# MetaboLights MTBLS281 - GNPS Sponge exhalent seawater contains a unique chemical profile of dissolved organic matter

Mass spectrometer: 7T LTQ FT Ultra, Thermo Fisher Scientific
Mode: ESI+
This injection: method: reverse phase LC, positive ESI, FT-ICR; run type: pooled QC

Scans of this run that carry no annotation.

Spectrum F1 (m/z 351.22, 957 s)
mz,intensity
271.0832,39
287.3139,92
289.0928,47
291.1499,94
305.1326,177
307.1672,31
315.1879,149
323.2883,44
332.2414,46
333.0390,999
334.0792,65

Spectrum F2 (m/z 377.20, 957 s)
mz,intensity
295.0812,31
299.2397,33
313.2880,52
315.1276,33
317.0729,43
323.2049,34
331.0517,164
332.1623,46
333.1714,69
341.1133,142
349.1369,33
358.0802,93
359.0519,999
360.1045,59

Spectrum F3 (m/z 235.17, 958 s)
mz,intensity
99.0262,42
122.9815,32
125.0541,55
127.0400,46
132.9804,32
139.0728,36
147.0410,55
149.0426,123
161.0988,45
175.0810,165
176.9847,57
179.1108,284
189.0777,263
191.0287,55
193.0710,179
199.0616,70
207.1756,111
217.0619,999

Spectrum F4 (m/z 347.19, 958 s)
mz,intensity
283.2835,66
285.1623,33
287.1233,54
301.0849,191
303.1328,59
311.2617,116
319.1276,45
329.0953,999
330.1270,40

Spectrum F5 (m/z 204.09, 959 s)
mz,intensity
125.9252,501
138.0707,108
144.1005,43
160.0441,32
162.0884,36
167.9529,311
176.0170,111
186.0124,999
186.9753,45

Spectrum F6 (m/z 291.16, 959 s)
mz,intensity
191.0278,32
213.1446,42
217.1373,43
227.0159,36
231.2377,72
233.1209,63
235.2037,44
245.1414,145
247.1694,57
249.1134,83
255.1102,147
263.0916,57
272.1192,31
273.0977,999
274.1409,32
276.1856,35

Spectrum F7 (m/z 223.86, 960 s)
mz,intensity
134.9743,102
139.0646,89
149.0461,61
163.0881,278
165.0829,140
167.0841,50
177.1254,176
178.0298,130
179.1498,52
179.9503,47
181.0957,102
182.0161,62
187.2002,70
195.1320,110
196.0365,70
205.0939,999
206.0894,443
207.0572,73

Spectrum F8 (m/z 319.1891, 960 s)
mz,intensity
225.0982,31
245.0256,41
255.1324,95
257.2756,38
259.1378,55
269.1707,74
273.0538,150
275.1146,53
277.0857,42
283.1264,187
291.1760,63
301.0497,999

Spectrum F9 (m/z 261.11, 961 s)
mz,intensity
158.9785,41
161.0003,34
173.0088,52
187.0770,86
191.1889,63
199.1518,68
201.0814,206
203.2276,64
205.0720,78
215.0901,229
217.1702,65
219.0631,208
225.1636,95
229.2462,40
233.2138,97
242.1048,32
243.1194,999
244.0599,49

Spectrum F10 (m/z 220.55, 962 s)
mz,intensity
132.9691,58
137.0530,57
150.0727,66
160.8803,89
162.9513,122
174.2181,119
174.9649,317
176.0179,162
177.0344,163
177.9811,152
179.1194,183
191.2403,64
192.0469,133
193.1203,282
202.0848,595
203.0449,999
204.0367,98
206.1317,128

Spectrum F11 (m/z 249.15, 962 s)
mz,intensity
121.0302,31
146.9864,36
149.0749,30
175.0099,51
179.0655,32
185.2028,49
187.1076,53
188.9720,119
191.0028,31
193.1219,62
203.0499,224
204.9838,55
207.1205,72
213.0526,39
221.0777,102
231.0144,999
231.9857,44

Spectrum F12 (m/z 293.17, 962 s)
mz,intensity
205.1501,31
211.0772,31
215.1260,42
219.1915,155
220.1736,79
229.0827,51
231.1704,54
233.1072,71
235.2259,31
247.1022,181
248.1886,60
249.0654,57
257.1485,153
261.1038,37
265.1004,91
274.2416,58
275.1046,999
276.1586,49
